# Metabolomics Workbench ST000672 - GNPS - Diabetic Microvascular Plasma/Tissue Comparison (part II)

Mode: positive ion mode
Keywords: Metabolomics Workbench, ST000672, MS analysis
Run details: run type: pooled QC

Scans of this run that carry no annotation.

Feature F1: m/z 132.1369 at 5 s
- VS (>50%): 86.0937
- M (4-15%): 58.0661; 74.0591; 86.0567; 100.1096; 114.1231; 115.1315
- W (<4%): 72.0853; 90.0881; 103.9508

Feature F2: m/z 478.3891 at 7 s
- VS (>50%): 88.1136; 478.3828
- M (4-15%): 371.0983; 373.2411

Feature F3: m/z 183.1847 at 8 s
- VS (>50%): 81.0649; 141.0593; 141.0994
- S (15-50%): 58.0313; 84.0742; 93.0691; 99.0498; 105.0314; 123.0825; 126.0840; 164.9963
- M (4-15%): 124.1068; 141.1322

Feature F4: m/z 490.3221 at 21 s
- VS (>50%): 490.3234
- S (15-50%): 473.2973
- M (4-15%): 89.0622; 133.0850; 326.0301
- W (<4%): 59.0537; 103.0774; 117.0900; 131.0659; 147.1014; 162.0210; 177.1111; 191.1252; 195.1137; 263.1484; 269.0064; 347.1180; 348.0442; 378.1230; 385.2446; 408.1883; 411.2122; 430.0761; 430.1245; 460.8257; 472.2178

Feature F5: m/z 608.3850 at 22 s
- VS (>50%): 608.3823
- S (15-50%): 591.3653
- M (4-15%): 362.1075; 382.9453; 420.1876; 510.9326; 526.2370; 548.0918; 548.2141; 548.2306
- W (<4%): 133.0850; 133.0951; 177.1107; 226.0540; 227.9818; 278.9490; 292.0239; 330.9377; 340.0686; 346.1851; 573.3267

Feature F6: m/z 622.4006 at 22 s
- VS (>50%): 622.3984
- M (4-15%): 376.9323; 524.9730; 605.3638
- W (<4%): 103.0745; 112.8942; 133.0851; 136.9418; 147.1015; 166.9487; 265.1579; 278.9513; 294.8849; 341.1275; 346.1903; 360.9443; 360.9589; 364.1273; 376.9602; 439.2333; 442.2097; 458.1965; 458.9249; 464.9433; 474.1490; 524.2696; 524.9329; 540.9490; 550.1953; 562.1766; 566.1700; 587.3075; 594.1581; 605.3943

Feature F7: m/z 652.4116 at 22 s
- VS (>50%): 635.3826; 652.4055
- M (4-15%): 89.0612; 177.1111; 316.9232; 332.9499; 352.9299; 427.0345; 472.8598; 554.2733; 554.8334; 592.2227; 592.2845; 592.8610; 593.2133; 635.3453
- W (<4%): 150.9694; 160.9056; 166.9554; 593.1865

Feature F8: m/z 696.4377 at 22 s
- VS (>50%): 696.4322
- S (15-50%): 636.8648
- M (4-15%): 614.2998; 679.3898
- W (<4%): 89.0621; 112.8992; 136.9467; 300.9604; 354.8974; 392.9545; 434.8295; 448.9832; 530.9854; 581.5359

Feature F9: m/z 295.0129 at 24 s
- VS (>50%): 295.0152
- S (15-50%): 212.8387
- M (4-15%): 136.9409; 212.9712; 213.0895; 277.1453
- W (<4%): 112.8929; 114.8932; 114.9020; 196.8604; 212.0289; 213.0175

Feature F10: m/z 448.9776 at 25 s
- VS (>50%): 448.9824
- S (15-50%): 284.9711; 366.9689; 367.1473; 432.2038
- M (4-15%): 120.9611; 120.9719; 351.1086
- W (<4%): 214.1396

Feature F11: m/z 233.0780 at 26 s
- VS (>50%): 233.0780
- M (4-15%): 151.1203; 175.0654; 191.0696; 198.1565; 217.1614
- W (<4%): 93.0749; 110.1098; 153.0627

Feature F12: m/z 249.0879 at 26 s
- VS (>50%): 249.0871
- M (4-15%): 115.0659; 136.0707; 216.1300; 231.1155
- W (<4%): 67.0564; 91.0537; 121.0991; 128.0607; 152.0594; 189.0565; 189.0740; 213.1338; 232.1186

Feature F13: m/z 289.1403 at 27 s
- VS (>50%): 289.1435
- M (4-15%): 254.1363; 271.1405
- W (<4%): 62.0168; 105.0038; 128.1457; 137.1412; 144.9333; 153.1273; 192.9852; 210.9921; 227.0779; 229.1051; 248.1427; 254.9286; 255.1021; 255.1269; 271.0903; 271.1792; 272.1522; 272.1848

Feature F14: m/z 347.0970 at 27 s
- VS (>50%): 120.9659; 287.0766; 347.1005
- S (15-50%): 287.1472; 293.1918; 311.1959; 328.9599; 329.2112
- M (4-15%): 59.0643; 98.9811; 121.0651; 129.0690; 133.1088; 139.0023; 159.1249; 171.1125; 171.1222; 187.1082; 235.1356; 237.1592; 245.1483; 287.0969; 287.1181; 293.1814; 312.2225; 328.9391; 329.2259; 330.0010
- W (<4%): 98.9872; 128.9559; 135.0824; 147.0831; 167.0908; 303.0364; 305.0836; 330.2421

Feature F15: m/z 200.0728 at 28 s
- VS (>50%): 98.9757
- S (15-50%): 91.0565
- M (4-15%): 54.9880; 140.0000; 155.0149; 158.9939; 159.0331; 183.1517; 200.0739
- W (<4%): 65.0413; 71.9572; 99.0142

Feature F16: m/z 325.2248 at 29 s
- VS (>50%): 88.1142
- S (15-50%): 98.9208; 98.9758; 195.0027; 238.1163; 238.1274; 255.0318; 265.0821; 265.0887; 265.1472; 283.1604; 307.2176; 308.1503; 308.2359
- M (4-15%): 84.0775; 116.9669; 119.0922; 124.0367; 177.0006; 182.0536; 195.0552; 199.1500; 205.0014; 206.1610; 220.9559; 226.1881; 237.1145; 238.1556; 239.1291; 247.1336; 265.1115; 265.1268
- W (<4%): 180.1769; 183.0662; 215.0925; 248.0892

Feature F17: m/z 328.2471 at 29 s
- VS (>50%): 293.2137; 311.1796; 311.2069
- S (15-50%): 88.1188; 209.1161; 237.1022; 237.1266; 252.0515; 255.1230; 268.1274; 275.1927; 287.1561; 293.1799; 311.1514
- M (4-15%): 93.0714; 98.9715; 98.9873; 111.0448; 163.0758; 224.1289; 226.0771; 251.0017; 275.2042; 277.2128; 283.1734; 310.1171; 311.2440; 311.2901
- W (<4%): 59.0678; 83.0891; 252.0061; 265.1851

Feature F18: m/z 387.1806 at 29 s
- VS (>50%): 387.1766
- S (15-50%): 77.0432; 105.0698; 325.1039; 327.1109; 369.0669; 369.0809
- M (4-15%): 105.0255; 119.0498; 121.0594; 149.0270; 160.9009; 173.1312; 180.9820; 226.9491; 267.1171; 267.1287; 283.0939; 326.9605; 326.9809; 327.0447; 327.0868; 327.1596; 327.1800; 369.2544; 370.9496
- W (<4%): 59.0636; 173.1234; 228.1957; 327.0695

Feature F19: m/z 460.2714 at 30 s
- VS (>50%): 460.2674
- S (15-50%): 119.0848; 415.2124
- M (4-15%): 135.0792; 281.1368
- W (<4%): 107.0850; 295.1229; 298.0830; 425.3057

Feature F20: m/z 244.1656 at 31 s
- VS (>50%): 101.0130; 143.0556; 157.0605; 184.0836; 208.1722; 209.1570; 244.1673
- S (15-50%): 83.0002; 121.1036; 124.0240; 143.0127; 145.1013; 162.0580; 191.1015; 191.1392; 203.1052; 226.1726; 227.1261; 227.1592
- M (4-15%): 55.0562; 101.9481; 149.0942; 162.0505; 163.1433
- W (<4%): 60.0463

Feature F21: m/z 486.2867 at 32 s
- VS (>50%): 100.1140; 326.9785; 328.9671; 386.9716; 387.1819; 451.2768
- S (15-50%): 88.1107; 229.0803; 388.9732; 426.2238; 469.2840
- M (4-15%): 71.0601; 413.0500

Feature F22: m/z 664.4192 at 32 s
- VS (>50%): 233.1900; 664.4202
- S (15-50%): 415.2133; 437.1920
- W (<4%): 119.0857; 217.1591; 438.2003

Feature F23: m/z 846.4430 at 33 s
- VS (>50%): 415.2112
- S (15-50%): 432.2378; 846.4420
- M (4-15%): 119.0857; 281.1383
- W (<4%): 135.0803; 397.2003

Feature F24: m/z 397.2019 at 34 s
- VS (>50%): 397.2055
- S (15-50%): 119.0866; 337.0654
- M (4-15%): 277.1182; 337.1055
- W (<4%): 134.0886; 258.9185; 380.2133

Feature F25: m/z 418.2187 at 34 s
- VS (>50%): 418.2216
- S (15-50%): 119.0866; 120.0894
- M (4-15%): 121.0887; 210.9866; 383.1472; 401.1662; 401.2153; 401.2843
- W (<4%): 88.1104; 121.1002; 133.0650; 136.0829; 136.0932; 229.0049; 383.2688; 401.1896

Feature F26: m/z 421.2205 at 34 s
- VS (>50%): 421.2206
- S (15-50%): 287.1497
- M (4-15%): 153.0746; 376.2681
- W (<4%): 143.1726; 256.9679; 256.9955; 283.1182; 284.1344; 302.1856; 376.2494

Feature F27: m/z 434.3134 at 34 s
- VS (>50%): 417.2187
- S (15-50%): 119.0859; 120.0894
- M (4-15%): 121.0929; 135.0808; 136.0837; 282.1433; 283.1448
- W (<4%): 107.0855; 137.0871; 399.2128; 416.2156

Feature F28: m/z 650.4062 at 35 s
- VS (>50%): 219.1742; 650.4047
- S (15-50%): 415.2121
- M (4-15%): 119.0829; 235.1748; 236.1836; 281.1368; 432.2350; 437.1861
- W (<4%): 119.0898; 203.1450; 236.1681

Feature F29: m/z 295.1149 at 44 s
- VS (>50%): 133.0638; 222.1216; 277.2178; 278.1870
- S (15-50%): 165.0569; 194.1255; 221.1192
- M (4-15%): 79.0551; 105.0682; 125.0631; 126.0622; 137.0648; 138.0634; 147.0804; 147.1161; 151.1112; 151.1528; 152.1104; 157.1049; 162.0992; 166.0535; 175.0211; 179.1416; 193.1220; 199.0342; 221.1116; 221.1438; 235.0810; 235.1795; 241.1969; 253.1733; 259.2010; 277.1753
- W (<4%): 57.0717; 194.0863; 278.2132

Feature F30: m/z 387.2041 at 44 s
- VS (>50%): 331.1313
- S (15-50%): 175.0172; 370.1856
- M (4-15%): 231.0778; 275.0682; 313.1234; 314.1270
- W (<4%): 83.0520; 227.0523; 327.0800; 330.0836

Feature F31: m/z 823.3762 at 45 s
- VS (>50%): 437.1948
- S (15-50%): 409.1753; 823.3802

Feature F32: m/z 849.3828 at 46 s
- VS (>50%): 435.1792; 437.1947; 849.3851
- S (15-50%): 416.2166; 417.2186
- M (4-15%): 415.2117; 418.2209; 432.2435; 433.2456; 434.2489; 435.2419
- W (<4%): 119.0873; 120.0899

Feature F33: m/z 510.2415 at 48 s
- VS (>50%): 451.1652; 493.2098
- S (15-50%): 331.1328; 387.1895; 395.1023; 510.2355
- M (4-15%): 275.0656; 326.9618; 377.0924; 433.1535
- W (<4%): 165.0343; 175.0146; 339.0337; 369.1712

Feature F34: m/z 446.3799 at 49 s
- VS (>50%): 429.2263
- S (15-50%): 88.1147; 119.0852; 133.1057; 415.2150; 446.3826
- M (4-15%): 135.0829; 149.0943; 281.1368; 295.1522; 386.2312; 393.2823; 428.8954; 429.2851
- W (<4%): 59.0629; 91.0594; 100.1175; 107.0840; 208.9527; 252.9849; 268.9768; 295.1124; 326.9650; 331.1422; 411.2838; 411.3099; 428.1718; 429.1842

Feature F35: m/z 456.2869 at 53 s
- VS (>50%): 456.2853
- S (15-50%): 88.1130
- M (4-15%): 344.9535
- W (<4%): 59.0635; 88.0756; 175.1048; 234.8882; 247.9708; 263.1382; 316.9919; 336.2018; 385.3039; 396.1902; 402.9797; 403.3311; 439.3402

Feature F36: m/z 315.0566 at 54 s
- VS (>50%): 207.0281; 252.9824
- S (15-50%): 88.1136; 210.9935; 223.0680; 236.9496; 252.9487; 253.0037; 254.9854; 255.0005; 268.9781; 280.2410; 281.0450
- M (4-15%): 194.9621; 223.0805; 252.2342; 252.9588; 255.0248; 298.2412

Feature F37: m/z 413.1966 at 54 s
- VS (>50%): 133.0670; 413.1940
- S (15-50%): 263.1247; 279.1236; 353.0458
- M (4-15%): 69.0357; 119.0845; 129.0534; 352.9331; 352.9570
- W (<4%): 88.1083

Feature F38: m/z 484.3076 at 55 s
- VS (>50%): 484.3070
- S (15-50%): 88.1134
- M (4-15%): 328.9637; 364.9822; 386.9615; 386.9791; 386.9983; 413.3437; 424.2014
- W (<4%): 100.1152; 201.1273; 207.0288; 223.1680; 231.0741; 259.9883; 263.1266; 263.1407; 268.9802; 300.0819; 326.9653; 327.9723; 328.9848; 333.0109; 355.1999; 356.0516; 386.9336; 387.9921; 397.2043; 411.2681; 415.0384; 416.9859; 449.0589; 449.3550; 449.3671; 467.3461; 467.3804

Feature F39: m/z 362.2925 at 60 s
- VS (>50%): 327.2523
- S (15-50%): 266.9997; 268.9799
- M (4-15%): 81.0718; 95.0836; 113.0601; 123.1187; 163.0733; 164.0743; 165.0793; 192.9835; 194.9838; 212.9839; 217.1997; 235.2066; 236.9494; 241.9887; 252.9869; 254.9703; 260.9557; 282.9903; 283.0355; 285.0495; 345.2728
- W (<4%): 57.0356; 67.0628; 111.1179; 133.1015; 151.1504; 207.2144; 215.0027; 239.0028; 250.9689; 252.9744; 253.2199; 345.1444

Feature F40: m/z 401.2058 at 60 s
- VS (>50%): 341.0967; 401.2040
- S (15-50%): 59.0637; 88.1151; 119.0845; 238.1690; 252.9516; 252.9869; 268.9716; 341.1859; 365.2821
- M (4-15%): 88.1102; 89.1174; 229.0549; 326.9641; 335.1114
